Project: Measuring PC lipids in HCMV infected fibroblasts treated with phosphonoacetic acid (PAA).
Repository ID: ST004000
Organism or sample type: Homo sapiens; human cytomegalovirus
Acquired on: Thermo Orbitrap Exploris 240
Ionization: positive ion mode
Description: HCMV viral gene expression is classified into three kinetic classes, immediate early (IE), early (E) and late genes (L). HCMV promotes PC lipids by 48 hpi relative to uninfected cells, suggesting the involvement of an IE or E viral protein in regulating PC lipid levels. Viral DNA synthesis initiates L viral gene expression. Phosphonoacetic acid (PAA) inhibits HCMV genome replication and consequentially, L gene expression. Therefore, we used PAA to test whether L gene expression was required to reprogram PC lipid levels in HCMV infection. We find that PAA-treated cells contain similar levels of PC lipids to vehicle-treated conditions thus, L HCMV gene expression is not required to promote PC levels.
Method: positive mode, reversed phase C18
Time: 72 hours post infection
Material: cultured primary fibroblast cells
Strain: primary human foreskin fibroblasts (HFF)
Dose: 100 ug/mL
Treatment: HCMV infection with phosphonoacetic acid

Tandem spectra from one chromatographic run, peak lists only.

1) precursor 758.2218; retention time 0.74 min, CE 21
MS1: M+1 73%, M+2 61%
111.8731/275,
143.8951/283,
149.0449/741,
167.0555/450,
200.1387/250,
202.0780/1514,
221.0846/621,
225.0430/811,
239.0945/680,
241.7261/227,
279.9236/321,
281.0516/840,
285.0078/281,
299.0621/3501,
341.0174/475,
344.9775/477,
355.0706/1619,
359.0282/1869,
374.4044/284,
415.0367/1722,
429.0882/1366,
503.1062/1284,
535.4832/237,
758.2217/10000

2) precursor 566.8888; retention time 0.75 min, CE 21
65.0183/1339,
149.0104/1247,
177.1134/1238,
202.0774/10000

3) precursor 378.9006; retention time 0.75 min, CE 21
69.9699/2156,
82.8698/2203,
82.9081/2054,
95.8806/1921,
149.1227/2031,
202.0776/10000,
203.0826/1857,
257.1970/1998,
313.9018/2028,
350.3531/2267

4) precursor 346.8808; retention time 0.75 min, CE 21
80.9478/3223,
130.0191/1505,
202.0777/10000,
203.0851/2700,
215.2268/1572,
232.0327/1539,
257.1219/1744

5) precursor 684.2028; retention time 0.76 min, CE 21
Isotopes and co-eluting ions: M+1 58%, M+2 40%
73.0468/952,
81.9324/353,
102.9540/310,
145.9006/310,
190.0414/390,
202.0778/2319,
203.0850/402,
221.0847/745,
225.0427/429,
239.0952/618,
281.0501/447,
299.0626/364,
341.0181/1204,
355.0697/2395,
359.0283/2449,
429.0891/3926,
489.0566/410,
531.6641/343,
684.2029/10000

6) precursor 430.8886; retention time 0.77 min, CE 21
98.9842/4031,
114.9925/2062,
158.9642/8359,
202.0780/10000,
209.1804/2356,
272.3299/1979,
430.8863/3435

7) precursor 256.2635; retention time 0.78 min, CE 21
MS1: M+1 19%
75.8848/134,
75.9711/148,
78.0486/157,
82.9120/140,
88.0758/165,
96.0946/132,
194.0094/1292,
197.7883/133,
256.2635/10000

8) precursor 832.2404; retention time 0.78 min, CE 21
89.8903/453,
115.9429/439,
221.0850/787,
239.0943/870,
257.2532/449,
281.0513/1257,
299.0621/935,
355.0697/6021,
359.0305/746,
415.0376/744,
648.3685/514,
832.2399/10000

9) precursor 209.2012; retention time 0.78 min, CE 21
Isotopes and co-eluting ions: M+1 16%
97.9650/197,
105.8913/205,
106.9219/228,
149.0235/267,
209.2012/10000

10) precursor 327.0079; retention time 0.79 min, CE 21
54.0605/8216,
54.9504/8821,
69.8851/9759,
71.0384/10000,
83.9523/9730,
102.9112/8619,
208.0076/8757

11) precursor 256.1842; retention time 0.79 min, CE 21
131.9138/170,
139.8299/196,
175.0946/157,
181.9024/166,
194.0090/1135,
256.1841/10000

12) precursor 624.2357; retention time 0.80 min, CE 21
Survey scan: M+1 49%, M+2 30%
87.1189/3579,
221.0844/4187,
239.0944/7422,
345.8747/3005,
474.8007/3899,
624.2344/10000

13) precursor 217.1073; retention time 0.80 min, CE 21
48.9164/587,
79.0836/546,
93.9911/488,
112.8720/563,
155.0703/1775,
159.1068/536,
165.9503/580,
173.0809/1746,
180.8548/541,
217.1076/10000

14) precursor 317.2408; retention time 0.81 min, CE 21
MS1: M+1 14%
102.1279/10000,
113.1491/3716,
185.7942/4150,
185.9983/3882,
219.8925/3225,
299.1615/4883,
305.8070/3481

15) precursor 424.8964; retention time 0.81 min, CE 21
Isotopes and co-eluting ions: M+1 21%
64.9774/1688,
74.0814/1227,
82.0090/1300,
158.9640/5620,
203.0852/10000,
213.8993/1604,
232.0282/1200,
262.9454/1385,
288.9218/1759,
309.1345/1553,
401.3213/1573,
424.8955/3840

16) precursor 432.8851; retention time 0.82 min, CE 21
64.2031/1365,
65.9848/1288,
72.5046/1265,
82.2376/1278,
91.5725/1206,
91.7035/1161,
98.9843/2067,
127.6114/1272,
136.2837/1285,
203.0851/10000,
227.4584/1384,
309.4802/1290,
363.6111/1313

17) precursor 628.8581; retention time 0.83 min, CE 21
69.6936/7861,
69.8578/9180,
75.8056/7939,
83.4109/9414,
86.9178/8350,
122.3151/8892,
143.4885/10000,
183.7648/8105,
206.5419/8550,
225.6207/8916,
266.4086/8354,
415.8220/8550

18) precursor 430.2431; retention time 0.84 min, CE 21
51.9168/2969,
98.9841/4456,
158.9644/10000,
229.2795/2954,
254.9158/3093,
342.8714/3340,
430.2458/4121

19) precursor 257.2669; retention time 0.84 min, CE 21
138.8864/941,
229.0115/876,
257.2671/10000

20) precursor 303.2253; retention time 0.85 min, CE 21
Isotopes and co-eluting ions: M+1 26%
54.0723/2246,
102.1278/7158,
203.0854/10000,
220.2173/2245,
297.9119/2340

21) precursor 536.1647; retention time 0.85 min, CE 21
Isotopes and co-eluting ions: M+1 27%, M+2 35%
80.0926/2976,
159.9976/2908,
198.7884/3015,
299.0610/7559,
425.3336/3167,
536.1652/10000

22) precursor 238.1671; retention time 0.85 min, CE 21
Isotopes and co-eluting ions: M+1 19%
85.1109/549,
131.0856/1276,
132.0886/800,
141.0473/564,
215.0919/635,
223.1432/759,
238.1670/10000

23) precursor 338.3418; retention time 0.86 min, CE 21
61.0312/1151,
203.0851/8799,
256.2630/1469,
274.0350/1337,
309.1394/1403,
338.3416/10000

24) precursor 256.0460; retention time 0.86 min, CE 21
63.9284/798,
125.9328/727,
129.0298/830,
193.8955/707,
194.0092/5274,
256.0461/10000

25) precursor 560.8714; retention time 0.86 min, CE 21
61.0530/1938,
76.9030/2029,
80.0111/1957,
111.9460/2341,
149.0987/1729,
151.0623/1855,
158.9638/1710,
203.0849/10000,
384.8026/1790,
424.8933/2446,
455.7492/1769,
513.9564/1726,
560.8703/1866

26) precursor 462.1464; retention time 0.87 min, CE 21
128.9102/8027,
245.0384/9282,
287.7186/9121,
325.8045/8970,
411.8442/10000

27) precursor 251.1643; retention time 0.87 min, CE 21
54.0238/1627,
136.9752/1570,
159.8420/1576,
193.8532/1488,
223.0756/2081,
251.1637/10000

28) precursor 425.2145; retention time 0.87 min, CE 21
53.9129/1245,
70.9502/1199,
71.9777/1477,
158.9640/4753,
159.8253/1359,
203.0858/10000,
213.1417/1375,
258.7825/1390,
258.8950/1395,
288.9223/1875,
301.1310/1381,
389.4350/1661,
425.2158/6074

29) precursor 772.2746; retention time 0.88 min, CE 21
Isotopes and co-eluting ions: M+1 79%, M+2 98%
85.0996/8027,
98.9728/8477,
203.8363/8320,
204.0447/10000,
232.8875/7910,
312.0930/9248,
380.7164/8555,
484.5652/8062

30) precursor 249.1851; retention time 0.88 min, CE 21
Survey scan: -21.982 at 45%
52.9518/1384,
66.9180/1628,
121.0041/2029,
203.0849/10000,
232.1555/1501,
249.1848/6704

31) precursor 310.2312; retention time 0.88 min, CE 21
56.0193/1652,
59.8979/1606,
59.9358/1343,
125.1072/1517,
203.0854/10000,
207.1856/5454,
310.2318/9390

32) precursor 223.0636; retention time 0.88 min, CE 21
75.0857/1957,
149.0233/3110,
203.0854/9927,
223.0635/10000

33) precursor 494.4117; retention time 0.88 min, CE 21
136.1245/7788,
141.1426/8384,
162.0471/9351,
196.8751/10000

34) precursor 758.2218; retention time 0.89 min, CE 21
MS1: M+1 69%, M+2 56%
85.8808/240,
116.0967/242,
149.0449/659,
167.0557/687,
194.9515/242,
203.0853/1271,
221.0847/671,
225.0430/396,
239.0952/368,
279.8111/254,
281.0512/975,
299.0615/3308,
341.0195/637,
355.0695/845,
359.0284/1678,
415.0364/1488,
429.0887/804,
503.1069/1110,
573.2756/256,
655.6043/246,
743.7729/287,
758.2219/10000

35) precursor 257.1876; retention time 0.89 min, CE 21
197.8236/896,
203.0855/5155,
257.1884/10000

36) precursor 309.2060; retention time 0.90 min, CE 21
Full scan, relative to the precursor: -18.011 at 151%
76.9187/3586,
86.0612/3667,
241.9203/3474,
245.8117/3726,
253.1442/3997,
307.3449/4133,
309.2053/10000

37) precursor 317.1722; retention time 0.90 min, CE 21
50.9026/1746,
59.9904/1609,
62.9506/1797,
62.9529/1732,
102.1277/8110,
124.9185/1754,
203.0852/10000,
225.0730/1924,
234.9607/1520,
249.2131/1809,
273.0568/1680,
317.1733/4968

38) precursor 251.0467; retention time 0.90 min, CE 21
56.0313/1812,
203.0855/10000,
251.0465/7231

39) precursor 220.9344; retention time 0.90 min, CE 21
56.0585/4051,
64.9378/3278,
90.9767/10000,
165.0543/3698,
193.1226/4024

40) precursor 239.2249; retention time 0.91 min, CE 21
89.0599/7940,
96.9572/4472,
102.0329/4042,
102.1278/10000,
133.0649/4498,
147.1132/3391,
150.0852/3436,
162.1341/4408,
180.9582/3853

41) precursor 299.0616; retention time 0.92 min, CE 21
67.1004/1616,
117.0610/1443,
118.8476/1490,
189.2050/1859,
203.0851/10000,
221.0714/1669

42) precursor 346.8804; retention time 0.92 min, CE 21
66.9379/1987,
72.9069/1552,
80.9480/4573,
166.0826/1713,
203.0850/10000,
308.2878/1885,
308.6983/2062

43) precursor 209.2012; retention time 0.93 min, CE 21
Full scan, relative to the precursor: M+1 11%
56.9806/205,
72.9181/201,
120.9115/218,
141.1198/186,
149.0229/323,
149.8084/188,
203.0856/1230,
209.2012/10000

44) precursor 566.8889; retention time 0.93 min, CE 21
70.0261/9980,
107.9523/8896,
216.0200/9380,
254.8801/9980,
419.1800/10000

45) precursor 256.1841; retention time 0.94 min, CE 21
62.0918/168,
88.0755/197,
151.0390/155,
194.0090/1137,
256.1840/10000

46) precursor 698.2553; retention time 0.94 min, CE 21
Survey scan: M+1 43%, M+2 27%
218.8430/1895,
221.0837/2153,
239.0953/4146,
295.1029/3027,
332.9821/1625,
369.1212/3271,
505.6102/1868,
548.3403/1791,
621.3388/1681,
698.2550/10000

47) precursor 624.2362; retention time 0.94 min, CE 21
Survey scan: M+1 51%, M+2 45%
78.0096/1656,
79.9225/1581,
203.0856/10000,
221.0845/2942,
239.0948/2808,
295.1031/2432,
478.9693/2172,
571.9746/1580,
607.2096/1837,
624.2350/5532

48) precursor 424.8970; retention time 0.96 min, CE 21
103.0949/1803,
158.9640/9619,
202.0773/10000,
203.0833/1644,
239.8026/1593,
258.1575/1453,
271.8290/1642,
424.8968/4653

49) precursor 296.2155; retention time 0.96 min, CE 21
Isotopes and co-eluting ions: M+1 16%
56.0050/574,
71.9537/653,
73.0311/595,
90.9766/845,
119.0453/580,
125.1072/2737,
202.0779/2451,
203.0845/822,
207.1857/3364,
226.0848/570,
296.2156/10000

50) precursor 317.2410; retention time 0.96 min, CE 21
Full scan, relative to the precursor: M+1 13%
84.9349/1814,
102.1277/4661,
182.2261/2079,
202.0773/10000,
254.8839/1610,
299.1626/3018

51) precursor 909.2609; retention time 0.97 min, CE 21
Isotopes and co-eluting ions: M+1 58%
179.9287/2369,
202.0777/10000,
248.7381/2294,
377.1562/1923
